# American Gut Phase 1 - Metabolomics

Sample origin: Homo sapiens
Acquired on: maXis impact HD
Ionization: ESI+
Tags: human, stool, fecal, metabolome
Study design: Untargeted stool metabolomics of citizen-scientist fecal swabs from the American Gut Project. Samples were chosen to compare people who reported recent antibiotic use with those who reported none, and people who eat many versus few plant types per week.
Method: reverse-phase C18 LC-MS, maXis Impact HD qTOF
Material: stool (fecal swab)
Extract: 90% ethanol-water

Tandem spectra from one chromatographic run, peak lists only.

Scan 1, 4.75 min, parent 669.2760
117.0717 8
119.0823 7
125.1005 8
133.0842 10
157.0839 7
157.0984 9
162.1403 9
166.0941 8
168.1061 8
169.1045 11
177.1110 13
213.1558 8
227.1373 15
227.8778 10
243.1635 9
255.1537 9
269.1107 8
269.8712 8
289.1487 8
383.1358 11
395.4276 8
449.6641 9
471.2449 8
483.6755 10
528.2392 8
549.2270 10
550.2359 9
569.3245 7
586.2275 8
609.2432 17
610.2416 9
622.0413 8
659.0102 8
666.8779 9
667.3593 9
669.2747 100

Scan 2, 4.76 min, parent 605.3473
103.0388 11
118.9088 12
129.0650 12
131.0813 11
143.0927 10
144.0778 13
157.1268 13
162.1023 11
166.0881 16
168.1077 12
169.1077 9
185.1295 11
187.1323 11
199.1011 9
235.0652 12
242.1429 9
275.1564 12
287.1646 9
311.1758 10
325.9243 10
343.1519 11
376.2162 11
415.2377 14
431.2658 14
485.0270 10
527.2558 22
546.2127 11
549.7235 12
553.0613 17
574.8730 12
579.3335 10
587.3442 13
597.3540 15
602.3649 11
603.2991 13
605.3511 100

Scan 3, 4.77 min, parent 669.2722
87.0414 7
89.0605 17
121.0657 8
133.0838 8
154.0190 7
177.1132 18
181.1316 7
199.1243 13
219.1155 8
223.1727 8
227.1411 9
243.1448 8
288.1683 10
303.6684 10
309.1412 13
309.1912 7
339.9701 11
349.1752 10
369.1673 9
391.2595 9
392.2422 8
429.1786 9
459.2481 11
546.2990 13
607.0906 10
607.2306 8
609.2681 18
610.2823 10
611.2572 10
644.9935 8
665.3814 10
666.3917 10
666.7102 8
667.3046 10
667.3538 24
669.2711 100

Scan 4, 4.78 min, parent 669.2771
80.0548 8
87.0463 8
89.0596 20
133.0834 24
149.0525 8
156.0939 8
161.1067 9
169.1017 11
177.1111 18
222.0101 8
233.0673 8
239.1374 9
287.1608 8
295.1779 8
353.2218 10
360.7132 9
387.9287 9
429.1976 15
431.2056 13
454.2714 8
489.2216 15
502.2806 10
503.3230 8
530.9177 9
539.2849 9
549.2238 21
582.6077 9
591.3081 8
599.8098 9
609.2569 20
610.3374 11
611.2628 11
642.0389 10
666.3816 14
667.2782 20
669.2731 100

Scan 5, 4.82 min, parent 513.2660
81.0693 3
113.0612 3
127.0491 3
132.9870 2
133.0688 4
133.0866 5
145.0144 3
149.1338 3
171.0994 3
175.1095 2
195.1316 5
202.9811 3
234.1358 3
242.1894 3
244.1201 3
252.8323 3
258.1392 2
262.8684 3
276.9970 3
279.1514 3
304.8815 3
311.2483 3
373.1001 3
391.1648 3
391.1989 2
415.3270 3
429.1696 3
442.7643 3
451.2402 3
453.1581 3
455.3813 3
462.2488 4
482.2749 3
510.3347 4
511.2192 5
513.2667 100

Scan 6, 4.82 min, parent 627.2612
89.0589 21
107.0831 9
124.0865 12
133.0841 9
144.0776 9
179.0151 9
185.1386 10
190.1209 9
204.0744 8
225.1838 15
226.9359 9
227.0407 11
230.1696 8
241.1759 23
250.9186 9
281.1675 9
293.1956 10
312.9291 9
361.2467 9
373.9696 9
378.7313 10
387.1746 25
507.2126 14
519.2524 9
542.0106 9
567.2414 9
568.3060 11
575.1184 15
607.3613 8
623.0524 9
624.0363 100
624.3135 10
625.0345 11
625.2501 30
625.3547 11
627.2567 57

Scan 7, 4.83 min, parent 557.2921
81.0687 1
89.0582 2
110.0990 2
121.1030 2
131.0687 2
159.1177 3
175.1331 2
180.0980 2
183.0999 2
188.1052 1
195.0832 2
199.1492 5
201.1222 2
210.1171 2
215.1375 3
221.1512 3
225.1860 4
239.7916 2
261.1490 2
302.8684 2
347.1634 1
381.2014 3
416.2744 1
432.7582 2
458.6676 2
481.2508 2
495.2350 2
507.9691 1
513.2669 2
551.0006 2
554.2579 2
555.1209 2
555.2049 3
555.2405 4
555.3265 4
557.2946 100

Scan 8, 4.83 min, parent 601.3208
81.0744 2
89.0594 4
143.0364 3
155.1009 3
201.0683 3
208.1245 3
210.1186 2
212.1458 2
234.1183 3
239.1597 3
249.1331 2
297.1515 3
330.9846 3
347.1891 3
353.7101 3
357.1963 2
386.2284 2
389.2434 2
398.2209 4
407.2220 2
413.1938 3
423.2316 3
440.7658 3
476.3031 3
479.2344 3
499.2317 2
530.6635 3
534.5618 3
539.2399 4
543.2813 3
555.8732 2
569.3151 2
574.2128 3
580.9518 3
599.2670 15
601.3191 100

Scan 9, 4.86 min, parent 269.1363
95.0870 11
100.9909 8
171.1199 11
184.1222 6
211.1405 5
260.8266 8
269.1371 100

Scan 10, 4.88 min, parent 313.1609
95.0876 6
107.0477 5
107.0824 4
140.9914 4
141.0719 6
151.1123 12
152.1132 4
155.9773 6
157.0872 3
159.0064 5
177.1280 5
179.1319 5
185.0295 7
195.1406 4
201.0923 5
209.0145 4
213.2543 6
232.0356 4
237.1028 4
239.1614 5
293.2122 4
311.1837 4
313.1636 100

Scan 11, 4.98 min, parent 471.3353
89.0597 3
133.0853 4
171.1382 100
172.1417 11
177.1112 2
303.2162 1
453.3057 17
454.3109 5
455.3093 1
471.3370 4

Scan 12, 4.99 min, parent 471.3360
89.0595 3
133.0861 3
171.1378 100
172.1414 11
177.1125 1
303.2161 1
453.3057 17
454.3085 4
471.3363 4

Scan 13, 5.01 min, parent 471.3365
89.0595 3
133.0861 4
171.1381 100
172.1413 10
173.1438 2
177.1125 2
453.3068 17
454.3086 5
471.3367 4

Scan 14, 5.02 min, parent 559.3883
89.0596 5
133.0860 5
171.1381 100
172.1414 11
177.1120 3
215.1633 1
303.2170 1
541.3586 16
542.3626 5
559.3870 11

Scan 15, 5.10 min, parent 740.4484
171.1372 3
172.1407 2
595.3306 3
737.4978 2
740.4498 100

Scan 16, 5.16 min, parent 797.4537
89.0611 8
135.1018 5
135.1206 4
143.0326 4
148.1221 4
159.1257 4
171.1328 11
172.1355 5
177.1203 9
185.1312 4
199.1310 17
200.1727 4
211.1465 5
215.1309 12
218.0328 4
295.1471 4
309.2843 4
388.1124 4
410.3171 4
411.1920 5
415.1351 4
417.2403 4
467.2163 4
644.9240 4
658.3185 4
667.9080 6
671.7969 5
697.9843 5
715.3121 5
720.6749 5
741.0508 4
741.4183 5
793.3877 5
793.4907 14
794.4380 6
797.4560 100

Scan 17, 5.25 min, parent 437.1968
89.0596 5
98.9798 5
135.0943 4
177.1039 4
185.0051 4
196.1321 5
209.1998 7
225.0002 5
243.1178 5
259.9974 5
270.2207 4
271.1106 4
303.1443 4
304.3063 5
351.1269 4
353.1108 4
357.1400 7
363.1654 5
374.7344 6
381.3225 4
382.3256 4
388.1561 5
391.1366 4
393.1560 5
396.1520 4
400.6599 6
407.1478 4
408.1520 4
412.2018 5
414.1614 4
416.1794 4
425.1609 5
430.1322 6
433.2103 4
435.2680 5
437.1932 100

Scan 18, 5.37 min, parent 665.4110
133.0837 17
147.0957 10
155.0136 10
161.1149 8
177.1107 9
193.0861 10
199.1473 10
227.2028 12
233.1105 10
262.1783 13
335.1647 44
337.1651 11
338.1745 8
338.2640 8
340.2522 8
340.8785 9
357.1473 100
358.1447 15
361.0634 8
392.1757 14
397.2451 11
399.2408 15
428.7672 11
430.2227 9
489.2363 9
507.2833 14
525.2957 10
549.2541 10
587.3021 12
597.6885 10
657.9244 11
662.3837 8
662.4248 21
663.3549 8
663.4366 21
665.4020 72

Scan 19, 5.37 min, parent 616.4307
161.1318 19
167.9362 31
185.1537 58
206.9712 19
210.9197 25
225.9322 28
227.9294 22
228.9074 19
229.9307 25
241.9480 27
243.9418 34
244.9266 26
245.9373 100
246.9264 20
247.9352 79
249.9282 21
257.1868 23
265.9453 21
267.9404 40
269.9366 19
270.9171 19
274.9304 28
287.9451 34
290.9305 31
309.9482 34
319.1879 23
329.9516 38
331.9490 25
373.9648 23
393.9696 70
413.9767 21
475.9931 40
477.9880 25
540.0042 71
558.0143 52
613.3060 25

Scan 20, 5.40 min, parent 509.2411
87.0420 6
89.0598 5
108.0808 6
109.0980 6
118.0684 5
121.1036 8
124.0764 8
171.1372 6
178.0746 5
185.0950 5
189.1514 5
219.0320 5
229.1561 9
243.1671 7
265.1581 5
269.1546 5
301.1182 6
308.0746 5
309.1689 7
323.3015 7
324.7148 8
329.1782 9
389.1936 12
389.7289 6
390.1826 8
393.7572 8
401.1718 7
409.2256 5
444.1545 5
449.2141 13
485.7843 5
489.2341 5
501.2548 9
506.2675 7
507.2801 12
509.2372 100

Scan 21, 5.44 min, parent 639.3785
91.0524 16
111.0727 17
135.0859 16
159.1230 34
163.1407 16
183.1190 20
217.8448 19
231.1146 18
269.2149 45
281.1863 16
288.1919 15
295.1646 16
298.1670 15
313.1759 40
314.1964 20
325.2534 37
326.1896 15
327.2024 50
331.2001 66
332.1946 36
333.2092 21
345.2112 100
347.2174 26
354.2025 26
459.2399 47
460.2435 20
519.2606 82
520.2488 55
521.2334 17
523.3091 19
559.2933 25
579.2794 52
636.3154 17
636.3663 54
637.3630 44
637.4232 28

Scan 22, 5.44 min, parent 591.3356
84.0781 5
98.9856 7
102.0679 6
107.0836 5
109.1009 6
118.0844 4
119.0883 9
121.0726 6
124.0798 6
146.1063 5
157.0992 5
159.1061 5
161.1350 6
171.1177 6
203.0867 6
221.1279 8
227.2022 5
269.2126 11
276.1476 5
333.2069 5
355.2078 5
388.7195 6
389.2531 5
471.2540 7
475.2334 5
482.2003 5
514.2294 5
561.8469 6
569.3737 6
574.1149 6
574.3758 5
575.0637 6
588.3417 9
588.3952 6
589.3417 9
591.3348 100

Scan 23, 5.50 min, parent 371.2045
83.0900 4
89.0569 3
94.0362 2
98.9766 3
145.0145 2
146.0405 3
159.0161 4
163.1515 3
172.1434 3
185.0538 3
189.1235 3
191.1429 3
195.1352 3
202.9723 4
240.1635 4
240.9780 4
245.2207 3
247.7173 3
251.1997 4
252.1042 3
269.2078 3
273.1100 2
282.8999 2
311.2161 3
327.1940 3
333.2415 3
336.3277 3
345.2172 4
346.2090 3
356.8172 2
369.1496 4
369.1909 2
371.2026 100

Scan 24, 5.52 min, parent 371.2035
79.0527 8
95.0848 5
101.0593 7
115.0852 6
117.0884 6
128.0620 9
135.1165 8
151.1543 8
154.9965 9
183.1412 9
192.1442 5
195.1387 15
205.1853 7
207.1317 7
215.1778 6
223.2140 6
255.1644 7
267.8854 5
268.1665 6
268.2805 7
279.2286 7
300.8894 8
327.2006 13
329.1873 5
337.2862 7
343.0768 9
343.1454 5
345.2111 6
346.2126 7
347.8889 8
356.7743 9
369.1566 7
369.3662 9
371.2053 100

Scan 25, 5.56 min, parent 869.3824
81.0715 12
95.0479 5
117.0657 10
133.0849 5
168.0634 5
171.0213 5
177.1114 5
199.1352 16
227.2025 12
323.2329 6
343.1894 5
413.2488 5
458.6771 5
488.5744 5
489.2556 7
557.3932 7
569.3168 5
604.3550 7
685.1238 5
693.4657 6
749.3331 13
756.6932 5
762.6760 5
788.3713 9
809.3672 14
809.4113 7
810.3614 12
811.3016 6
863.7745 8
865.5566 8
865.9778 5
866.5707 6
866.8533 6
866.9734 8
867.4521 5
869.3859 100

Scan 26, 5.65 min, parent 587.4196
89.0594 4
133.0856 6
177.1123 2
199.1695 100
200.1730 13
201.1791 1
331.2481 2
569.3898 23
570.3928 7
571.4010 1
584.2761 1
587.4202 19

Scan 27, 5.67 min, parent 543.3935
89.0595 5
133.0851 5
177.1131 2
199.1695 100
200.1730 12
331.2505 1
525.3637 19
526.3676 5
527.3717 1
543.3934 8

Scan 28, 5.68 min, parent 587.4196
89.0590 5
133.0864 5
177.1127 2
199.1696 100
200.1723 14
201.1754 1
331.2498 1
569.3889 16
570.3926 6
587.4210 14

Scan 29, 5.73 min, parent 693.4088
85.1027 4
89.0610 9
113.0573 4
121.0631 4
131.0697 4
133.0869 7
141.1207 3
155.1194 4
177.1104 5
199.1683 8
201.1160 4
211.0882 4
227.1989 5
229.1577 4
253.0866 4
254.1413 6
263.2140 4
287.1646 4
329.2540 3
345.1795 4
349.1862 12
363.1642 4
371.1625 25
372.1640 7
429.2370 4
430.1798 5
472.2559 4
536.6642 3
615.3363 4
617.3223 4
686.1582 4
689.4258 4
690.4133 5
690.4662 4
691.4675 10
693.4026 100

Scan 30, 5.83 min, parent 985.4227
113.0582 6
141.0712 7
169.0990 13
173.1279 6
179.0832 9
187.1424 6
199.1743 7
201.1223 6
219.1191 9
243.1515 8
264.1985 7
303.2029 7
423.2571 9
446.2285 6
581.3055 6
582.3122 6
624.3220 6
625.3059 26
685.3498 6
713.0377 9
724.3721 6
743.3524 7
806.3663 10
865.4169 8
867.4047 8
884.9222 6
923.4266 24
925.4167 11
925.7391 7
926.4167 12
937.5485 8
969.4891 7
981.5782 6
982.5244 7
983.4412 46
985.4257 100

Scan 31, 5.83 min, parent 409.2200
107.0517 8
125.0161 9
133.0821 7
133.0990 7
137.1185 12
149.1328 10
153.0495 6
165.1633 13
171.1415 19
186.1234 10
192.2304 13
198.1041 5
199.1674 7
200.1311 13
200.1718 10
267.1672 8
289.1743 7
333.2315 6
349.1627 8
349.1948 13
371.1613 18
390.2619 8
393.3028 10
407.2313 6
409.2160 100

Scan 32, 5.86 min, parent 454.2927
85.1026 9
88.0487 5
89.0564 6
103.0450 5
105.0698 5
123.0770 4
123.1141 5
130.0232 5
132.0965 5
133.0845 16
149.1344 5
161.0578 5
189.1616 4
216.0542 8
221.1277 5
225.1825 5
251.0810 7
257.2053 6
257.2447 5
273.1201 9
282.2823 8
313.2768 100
314.2726 29
333.2498 5
334.2114 5
339.1659 6
340.7153 5
373.2134 6
393.2442 10
409.1577 5
436.2895 20
451.2293 12
451.2805 5
452.2270 7
452.3189 5
454.2979 62

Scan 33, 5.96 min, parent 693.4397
89.0582 10
93.0710 5
119.0829 5
133.0983 4
135.1191 6
166.0953 4
171.1229 5
187.1478 7
211.1426 3
213.1625 5
214.1869 3
218.1940 4
315.2271 4
375.2954 5
395.2458 3
449.9537 4
455.2776 4
457.2578 5
513.2836 5
517.2783 7
555.3209 4
575.3276 7
577.3156 9
589.6791 4
613.3539 5
615.3391 4
635.3416 15
636.3318 5
637.3289 10
689.4541 6
690.3832 6
690.4575 18
691.1068 4
691.4654 15
691.7479 4
693.4410 100

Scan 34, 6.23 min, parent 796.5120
89.0594 1
133.0869 2
227.2010 3
228.2039 2
595.3309 2
792.5592 3
793.4798 5
793.9818 4
794.4778 2
796.5125 100

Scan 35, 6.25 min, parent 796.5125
89.0605 1
133.0862 2
227.2021 3
228.2044 2
595.3313 2
792.5568 3
793.4778 2
793.9868 2
796.5124 100

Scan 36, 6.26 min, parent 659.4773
89.0596 6
133.0856 6
177.1124 4
221.1395 2
227.2009 100
228.2043 16
229.2076 1
463.2531 2
641.4484 12
642.4503 4
643.4540 1
659.4780 18

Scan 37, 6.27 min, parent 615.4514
89.0593 5
133.0858 5
177.1121 3
221.1375 1
227.2008 100
228.2042 16
229.2070 1
419.2270 2
597.4213 15
598.4258 4
599.4266 1
615.4512 15

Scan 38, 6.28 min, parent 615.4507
89.0598 4
133.0861 6
177.1119 3
221.1388 2
227.2009 100
228.2043 16
229.2078 2
359.2795 1
419.2268 1
553.3956 1
597.4207 17
598.4246 6
599.4308 1
615.4508 18

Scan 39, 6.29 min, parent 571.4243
89.0598 4
133.0860 4
177.1121 2
227.2007 100
228.2041 16
229.2069 1
359.2803 1
375.1988 1
553.3946 16
554.3980 5
555.3987 1
571.4244 10

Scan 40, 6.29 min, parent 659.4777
89.0594 5
133.0855 6
177.1110 3
221.1398 1
227.2009 100
228.2038 17
229.2074 2
271.2269 1
463.2504 2
597.4203 2
641.4488 10
642.4511 3
643.4558 1
659.4766 15
